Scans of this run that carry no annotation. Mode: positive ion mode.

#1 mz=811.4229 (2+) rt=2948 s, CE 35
665.775 | 10%; 666.512 | 11%; 680.049 | 75%; 680.989 | 16%; 722.596 | 19%; 723.479 | 6%; 727.952 | 8%; 736.306 | 99%
737.016 | 100%; 737.970 | 6%; 787.853 | 15%; 788.608 | 19%; 793.210 | 15%; 794.040 | 9%; 801.701 | 12%; 994.450 | 7%
1065.505 | 11%; 1066.519 | 7%; 1164.535 | 27%; 1165.553 | 17%; 1166.551 | 7%; 1221.526 | 12%

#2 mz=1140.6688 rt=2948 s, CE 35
1010.637 | 4%; 1081.667 | 100%; 1082.628 | 87%; 1083.588 | 5%; 1121.656 | 32%; 1122.673 | 33%

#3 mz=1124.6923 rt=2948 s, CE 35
994.703 | 6%; 995.610 | 7%; 1038.667 | 4%; 1065.667 | 53%; 1066.637 | 100%; 1067.627 | 6%; 1105.649 | 14%; 1106.683 | 25%

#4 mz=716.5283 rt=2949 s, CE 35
341.032 | 4%; 429.078 | 7%; 445.013 | 5%; 554.512 | 5%; 575.536 | 100%

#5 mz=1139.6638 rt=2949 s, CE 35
1081.592 | 100%; 1082.641 | 9%; 1121.605 | 39%

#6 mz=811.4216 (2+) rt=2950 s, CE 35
665.782 | 6%; 666.478 | 6%; 680.067 | 43%; 681.025 | 11%; 722.602 | 15%; 728.198 | 5%; 736.596 | 100%; 737.502 | 20%
788.104 | 19%; 793.182 | 7%; 801.760 | 4%; 1065.464 | 7%; 1066.520 | 4%; 1164.586 | 14%; 1165.522 | 9%; 1221.615 | 6%

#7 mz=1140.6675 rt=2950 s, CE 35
1081.688 | 61%; 1082.667 | 100%; 1083.733 | 5%; 1121.664 | 19%; 1122.675 | 43%

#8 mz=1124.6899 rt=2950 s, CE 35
994.736 | 6%; 995.635 | 8%; 1065.705 | 75%; 1066.667 | 100%; 1067.731 | 7%; 1105.662 | 16%; 1106.641 | 24%

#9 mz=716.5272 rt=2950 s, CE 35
341.024 | 4%; 429.046 | 8%; 445.049 | 5%; 554.474 | 7%; 575.464 | 100%

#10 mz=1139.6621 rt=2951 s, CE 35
1081.598 | 100%; 1082.697 | 8%; 1121.620 | 38%

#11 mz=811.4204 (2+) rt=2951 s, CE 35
665.845 | 8%; 666.587 | 6%; 680.107 | 45%; 681.083 | 10%; 722.585 | 12%; 723.566 | 4%; 727.940 | 7%; 736.608 | 100%
737.566 | 15%; 788.140 | 16%; 788.985 | 5%; 793.274 | 7%; 794.252 | 4%; 801.758 | 6%; 1065.519 | 7%; 1164.544 | 16%
1165.535 | 8%; 1221.569 | 6%

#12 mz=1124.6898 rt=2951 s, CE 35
994.625 | 6%; 995.655 | 7%; 1065.609 | 77%; 1066.645 | 100%; 1067.711 | 5%; 1105.627 | 16%; 1106.657 | 24%

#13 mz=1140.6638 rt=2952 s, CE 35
1010.596 | 4%; 1011.649 | 4%; 1081.639 | 100%; 1082.645 | 92%; 1121.616 | 39%; 1122.631 | 38%

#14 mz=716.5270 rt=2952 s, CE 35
429.091 | 6%; 444.911 | 4%; 554.381 | 4%; 574.917 | 5%; 575.537 | 100%

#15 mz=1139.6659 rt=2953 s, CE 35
1081.646 | 100%; 1082.739 | 8%; 1121.598 | 38%

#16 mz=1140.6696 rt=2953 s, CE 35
1010.616 | 4%; 1081.673 | 100%; 1082.625 | 79%; 1121.680 | 40%; 1122.634 | 33%

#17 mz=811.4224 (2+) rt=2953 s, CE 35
666.025 | 11%; 680.120 | 45%; 681.074 | 9%; 722.677 | 12%; 728.119 | 5%; 736.597 | 100%; 737.425 | 11%; 738.074 | 5%
788.133 | 21%; 789.153 | 4%; 793.197 | 8%; 801.755 | 5%; 1065.447 | 5%; 1066.563 | 4%; 1164.549 | 14%; 1165.584 | 11%
1221.568 | 6%; 1222.583 | 6%

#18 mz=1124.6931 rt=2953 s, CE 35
995.687 | 7%; 1065.633 | 47%; 1066.608 | 100%; 1067.678 | 5%; 1105.651 | 10%; 1106.681 | 27%

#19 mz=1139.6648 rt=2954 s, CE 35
1010.593 | 4%; 1081.602 | 100%; 1082.619 | 7%; 1121.618 | 37%

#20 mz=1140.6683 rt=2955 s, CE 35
1011.616 | 4%; 1081.650 | 86%; 1082.594 | 100%; 1083.601 | 5%; 1121.641 | 31%; 1122.630 | 40%

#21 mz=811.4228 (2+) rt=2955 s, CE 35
665.813 | 11%; 666.669 | 13%; 680.112 | 80%; 681.064 | 12%; 722.426 | 10%; 723.190 | 11%; 727.934 | 10%; 736.370 | 100%
737.042 | 88%; 737.959 | 6%; 788.114 | 26%; 789.040 | 5%; 793.394 | 15%; 801.656 | 10%; 994.484 | 8%; 1065.551 | 12%
1066.516 | 6%; 1164.550 | 27%; 1165.547 | 17%; 1166.494 | 5%; 1221.552 | 12%; 1222.648 | 7%

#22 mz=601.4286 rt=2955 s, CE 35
209.204 | 8%; 221.113 | 20%; 247.176 | 6%; 286.315 | 5%; 287.314 | 7%; 300.352 | 4%; 301.256 | 8%; 375.380 | 6%
393.278 | 11%; 415.273 | 8%; 421.285 | 5%; 442.313 | 5%; 491.346 | 23%; 508.331 | 10%; 509.350 | 29%; 527.409 | 4%
565.512 | 11%; 583.312 | 100%

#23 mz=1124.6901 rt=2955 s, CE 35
995.621 | 8%; 1065.765 | 49%; 1066.626 | 100%; 1067.703 | 7%; 1096.740 | 5%; 1105.628 | 7%; 1106.641 | 25%

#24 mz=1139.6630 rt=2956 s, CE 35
1010.479 | 4%; 1081.658 | 100%; 1082.671 | 8%; 1121.658 | 39%

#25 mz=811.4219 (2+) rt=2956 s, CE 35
665.871 | 8%; 666.617 | 5%; 680.067 | 42%; 681.017 | 10%; 722.614 | 15%; 728.027 | 4%; 736.599 | 100%; 737.532 | 14%
788.158 | 16%; 788.925 | 5%; 793.512 | 8%; 801.691 | 6%; 1065.426 | 7%; 1164.478 | 17%; 1165.563 | 9%; 1221.455 | 7%
1222.583 | 5%

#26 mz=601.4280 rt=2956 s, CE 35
203.174 | 5%; 207.198 | 4%; 209.211 | 7%; 221.074 | 36%; 223.232 | 5%; 287.272 | 5%; 301.298 | 8%; 375.290 | 5%
391.262 | 5%; 393.252 | 14%; 399.314 | 5%; 415.394 | 17%; 421.433 | 8%; 442.326 | 5%; 443.348 | 5%; 491.343 | 29%
508.393 | 12%; 509.414 | 35%; 545.499 | 5%; 565.491 | 14%; 582.480 | 14%; 583.398 | 100%

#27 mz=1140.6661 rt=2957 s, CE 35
1081.701 | 100%; 1082.644 | 83%; 1121.650 | 37%; 1122.639 | 33%

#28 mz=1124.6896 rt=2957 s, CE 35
995.583 | 7%; 1038.679 | 4%; 1065.670 | 37%; 1066.631 | 100%; 1067.623 | 7%; 1096.782 | 4%; 1105.686 | 8%; 1106.670 | 27%

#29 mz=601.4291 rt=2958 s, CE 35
203.177 | 5%; 207.258 | 6%; 209.242 | 6%; 221.073 | 37%; 222.163 | 5%; 247.167 | 7%; 287.216 | 6%; 300.245 | 6%
301.259 | 11%; 387.315 | 4%; 391.286 | 7%; 393.363 | 15%; 415.257 | 16%; 421.344 | 5%; 442.406 | 5%; 443.272 | 4%
491.317 | 31%; 508.521 | 13%; 509.371 | 40%; 565.503 | 15%; 582.679 | 17%; 583.422 | 100%

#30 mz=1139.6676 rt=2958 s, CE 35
1081.622 | 100%; 1082.666 | 7%; 1121.628 | 36%

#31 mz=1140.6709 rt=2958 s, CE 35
1081.588 | 75%; 1082.629 | 100%; 1083.721 | 5%; 1121.654 | 25%; 1122.656 | 39%

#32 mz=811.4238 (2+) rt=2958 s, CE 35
666.078 | 11%; 680.107 | 43%; 680.991 | 9%; 722.654 | 10%; 736.640 | 100%; 737.560 | 16%; 788.148 | 16%; 788.993 | 4%
793.336 | 7%; 801.777 | 6%; 1065.501 | 8%; 1164.595 | 14%; 1165.575 | 9%; 1221.573 | 6%; 1222.645 | 4%

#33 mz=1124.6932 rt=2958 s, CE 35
994.553 | 5%; 995.567 | 6%; 1065.616 | 60%; 1066.634 | 100%; 1067.749 | 6%; 1105.716 | 13%; 1106.673 | 23%

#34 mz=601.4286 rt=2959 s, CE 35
195.240 | 5%; 203.211 | 4%; 207.162 | 5%; 209.255 | 6%; 221.228 | 33%; 247.252 | 4%; 287.289 | 6%; 299.271 | 6%
301.198 | 8%; 375.211 | 5%; 393.352 | 14%; 415.239 | 11%; 421.322 | 4%; 425.374 | 5%; 442.460 | 6%; 491.377 | 29%
508.740 | 5%; 509.470 | 30%; 565.550 | 10%; 583.296 | 100%

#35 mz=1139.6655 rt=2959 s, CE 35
1010.498 | 4%; 1081.616 | 100%; 1082.662 | 9%; 1121.673 | 37%

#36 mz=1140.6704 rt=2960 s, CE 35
1011.562 | 5%; 1081.615 | 70%; 1082.607 | 100%; 1083.677 | 5%; 1121.607 | 23%; 1122.655 | 40%

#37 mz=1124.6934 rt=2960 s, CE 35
995.600 | 7%; 1038.673 | 4%; 1065.688 | 45%; 1066.652 | 100%; 1067.612 | 9%; 1105.652 | 8%; 1106.642 | 24%

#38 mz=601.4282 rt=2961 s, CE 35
221.163 | 29%; 287.167 | 5%; 301.317 | 12%; 375.429 | 5%; 393.251 | 18%; 415.308 | 10%; 421.345 | 5%; 425.382 | 4%
491.312 | 22%; 508.462 | 7%; 509.431 | 33%; 565.428 | 10%; 583.327 | 100%

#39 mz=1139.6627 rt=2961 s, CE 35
1010.644 | 5%; 1081.615 | 100%; 1082.696 | 8%; 1121.584 | 40%

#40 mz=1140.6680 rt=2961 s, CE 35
1011.618 | 4%; 1081.606 | 74%; 1082.607 | 100%; 1083.620 | 7%; 1121.624 | 26%; 1122.626 | 38%

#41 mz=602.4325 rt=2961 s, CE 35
181.161 | 4%; 203.251 | 6%; 207.171 | 5%; 209.193 | 8%; 221.086 | 32%; 222.256 | 5%; 235.211 | 4%; 301.280 | 11%
367.319 | 4%; 375.392 | 6%; 393.304 | 24%; 394.287 | 5%; 421.480 | 5%; 491.345 | 25%; 492.327 | 8%; 509.311 | 36%
510.448 | 13%; 527.470 | 4%; 565.459 | 11%; 566.517 | 7%; 583.386 | 100%; 584.393 | 40%

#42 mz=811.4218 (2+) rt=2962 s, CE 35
538.377 | 4%; 666.094 | 21%; 680.088 | 66%; 681.063 | 11%; 722.618 | 22%; 723.518 | 5%; 727.751 | 7%; 736.316 | 82%
737.047 | 100%; 788.178 | 30%; 788.974 | 7%; 793.173 | 11%; 794.219 | 7%; 801.791 | 12%; 994.488 | 6%; 1065.430 | 11%
1066.531 | 6%; 1164.580 | 26%; 1165.536 | 17%; 1166.626 | 6%; 1221.615 | 13%; 1222.595 | 4%

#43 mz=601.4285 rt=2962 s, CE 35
181.123 | 5%; 207.143 | 8%; 209.198 | 5%; 221.215 | 35%; 287.305 | 5%; 300.259 | 5%; 301.278 | 9%; 357.300 | 5%
375.331 | 7%; 385.333 | 5%; 393.310 | 14%; 415.158 | 7%; 425.344 | 5%; 435.350 | 5%; 491.433 | 25%; 508.328 | 5%
509.351 | 35%; 565.379 | 10%; 583.291 | 100%

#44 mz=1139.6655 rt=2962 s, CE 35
1081.631 | 100%; 1082.679 | 7%; 1121.609 | 38%

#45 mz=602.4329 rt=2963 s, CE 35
203.220 | 5%; 207.180 | 5%; 209.212 | 5%; 221.198 | 32%; 222.264 | 4%; 287.201 | 5%; 301.314 | 9%; 367.190 | 6%
375.415 | 6%; 377.332 | 5%; 393.261 | 22%; 394.386 | 6%; 421.355 | 6%; 491.348 | 23%; 492.492 | 4%; 509.325 | 30%
510.446 | 14%; 565.344 | 13%; 566.430 | 8%; 583.367 | 100%; 584.422 | 38%

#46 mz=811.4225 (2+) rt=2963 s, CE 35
666.127 | 12%; 680.099 | 42%; 680.870 | 6%; 722.681 | 13%; 736.625 | 100%; 737.529 | 14%; 787.852 | 9%; 788.589 | 10%
793.369 | 8%; 802.120 | 5%; 1065.455 | 8%; 1164.582 | 15%; 1165.569 | 9%; 1221.599 | 7%; 1222.578 | 5%

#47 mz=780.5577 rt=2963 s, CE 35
281.175 | 27%; 282.048 | 45%; 315.150 | 28%; 391.965 | 29%; 429.897 | 19%; 492.685 | 31%; 499.296 | 19%; 500.482 | 30%
502.415 | 100%; 518.416 | 25%; 553.427 | 36%; 554.435 | 78%; 573.117 | 25%; 597.484 | 25%; 636.517 | 19%; 721.477 | 50%
722.588 | 18%; 723.596 | 27%; 734.613 | 35%; 743.849 | 38%; 750.447 | 18%; 762.438 | 28%

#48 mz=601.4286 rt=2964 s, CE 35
203.205 | 5%; 209.102 | 6%; 221.185 | 33%; 237.111 | 4%; 286.250 | 5%; 287.222 | 5%; 300.301 | 6%; 301.254 | 6%
367.246 | 4%; 375.298 | 6%; 377.360 | 5%; 391.335 | 5%; 393.183 | 18%; 415.347 | 5%; 421.292 | 4%; 442.159 | 4%
491.316 | 25%; 508.793 | 17%; 509.439 | 35%; 565.513 | 13%; 582.796 | 23%; 583.411 | 100%

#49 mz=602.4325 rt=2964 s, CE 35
181.066 | 4%; 203.098 | 8%; 207.257 | 5%; 209.150 | 5%; 221.059 | 35%; 222.071 | 4%; 287.217 | 8%; 301.337 | 9%
367.386 | 4%; 375.388 | 7%; 377.342 | 4%; 393.267 | 20%; 394.372 | 5%; 421.325 | 7%; 491.367 | 23%; 492.438 | 11%
509.303 | 41%; 510.443 | 16%; 565.369 | 10%; 566.388 | 8%; 583.381 | 100%; 584.344 | 42%

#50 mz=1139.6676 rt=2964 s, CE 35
1010.559 | 5%; 1081.620 | 100%; 1082.618 | 9%; 1121.648 | 37%

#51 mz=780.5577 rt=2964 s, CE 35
281.276 | 20%; 371.032 | 17%; 404.298 | 19%; 430.018 | 33%; 480.457 | 22%; 502.247 | 100%; 506.537 | 15%; 518.250 | 37%
520.372 | 28%; 582.343 | 23%; 584.637 | 17%; 589.358 | 23%; 592.290 | 19%; 597.526 | 51%; 617.721 | 25%; 639.317 | 22%
697.574 | 24%; 721.394 | 34%; 727.097 | 23%; 728.462 | 17%; 761.781 | 45%; 762.954 | 33%

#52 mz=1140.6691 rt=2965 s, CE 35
1081.607 | 100%; 1082.613 | 89%; 1121.606 | 37%; 1122.665 | 34%

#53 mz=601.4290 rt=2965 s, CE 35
181.192 | 5%; 203.212 | 5%; 207.207 | 5%; 209.206 | 5%; 221.142 | 28%; 301.189 | 10%; 367.295 | 4%; 375.305 | 5%
393.377 | 11%; 415.286 | 7%; 425.370 | 4%; 491.309 | 22%; 509.383 | 32%; 565.502 | 10%; 583.294 | 100%

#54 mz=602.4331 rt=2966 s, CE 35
181.202 | 4%; 203.253 | 6%; 207.237 | 6%; 209.222 | 5%; 221.078 | 34%; 222.121 | 5%; 247.167 | 5%; 287.237 | 6%
301.276 | 10%; 367.332 | 5%; 375.211 | 6%; 393.257 | 21%; 421.313 | 7%; 425.365 | 4%; 491.311 | 26%; 492.295 | 7%
509.305 | 39%; 510.397 | 9%; 565.401 | 14%; 566.482 | 5%; 583.403 | 100%; 584.481 | 35%

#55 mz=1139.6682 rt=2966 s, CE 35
1010.562 | 4%; 1081.644 | 100%; 1082.671 | 7%; 1121.635 | 40%

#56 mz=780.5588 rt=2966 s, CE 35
281.272 | 11%; 285.125 | 18%; 343.331 | 15%; 395.407 | 15%; 443.442 | 23%; 478.669 | 13%; 500.279 | 90%; 502.410 | 100%
518.351 | 69%; 520.362 | 28%; 553.400 | 32%; 582.529 | 11%; 597.282 | 18%; 633.471 | 10%; 666.716 | 12%; 696.102 | 14%
721.361 | 46%; 744.279 | 43%; 748.404 | 24%; 761.951 | 13%; 762.634 | 39%; 765.582 | 16%

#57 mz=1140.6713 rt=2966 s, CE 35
1081.630 | 71%; 1082.603 | 100%; 1083.632 | 4%; 1121.584 | 27%; 1122.637 | 41%

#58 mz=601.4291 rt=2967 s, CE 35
203.227 | 5%; 207.112 | 5%; 209.213 | 5%; 221.175 | 28%; 301.307 | 6%; 393.350 | 10%; 415.207 | 4%; 491.355 | 26%
508.615 | 6%; 509.479 | 31%; 565.568 | 7%; 583.318 | 100%

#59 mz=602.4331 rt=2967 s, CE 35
203.245 | 8%; 206.994 | 6%; 209.184 | 8%; 221.150 | 30%; 247.149 | 5%; 287.209 | 7%; 301.225 | 9%; 357.289 | 5%
367.335 | 5%; 375.320 | 6%; 393.407 | 17%; 421.253 | 7%; 491.350 | 22%; 492.433 | 6%; 509.316 | 39%; 510.456 | 11%
565.347 | 14%; 566.326 | 6%; 583.372 | 100%; 584.441 | 33%

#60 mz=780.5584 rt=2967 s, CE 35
252.269 | 16%; 283.157 | 17%; 310.272 | 7%; 373.049 | 18%; 431.131 | 7%; 447.323 | 9%; 500.501 | 90%; 501.567 | 41%
502.370 | 20%; 506.174 | 20%; 518.296 | 31%; 520.514 | 30%; 525.364 | 7%; 548.620 | 31%; 559.379 | 15%; 597.450 | 65%
639.469 | 14%; 668.726 | 11%; 721.451 | 100%; 737.429 | 24%; 744.625 | 27%; 748.320 | 13%

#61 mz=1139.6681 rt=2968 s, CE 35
1010.554 | 5%; 1081.613 | 100%; 1082.538 | 9%; 1121.604 | 37%

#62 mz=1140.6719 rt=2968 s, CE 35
1081.665 | 62%; 1082.607 | 100%; 1083.619 | 6%; 1121.656 | 21%; 1122.616 | 41%

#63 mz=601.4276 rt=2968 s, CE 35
203.201 | 4%; 208.882 | 8%; 221.101 | 29%; 300.261 | 5%; 301.253 | 7%; 375.171 | 8%; 393.285 | 17%; 415.251 | 5%
425.452 | 6%; 491.420 | 30%; 508.735 | 11%; 509.467 | 29%; 565.333 | 10%; 582.502 | 8%; 583.394 | 100%

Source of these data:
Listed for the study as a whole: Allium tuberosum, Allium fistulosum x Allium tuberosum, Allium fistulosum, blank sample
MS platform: LTQ-FT (Thermo Fisher Scientific)
Run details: tissue: leaf; cultivar: Kinumidori; organism: Allium tuberosum
Data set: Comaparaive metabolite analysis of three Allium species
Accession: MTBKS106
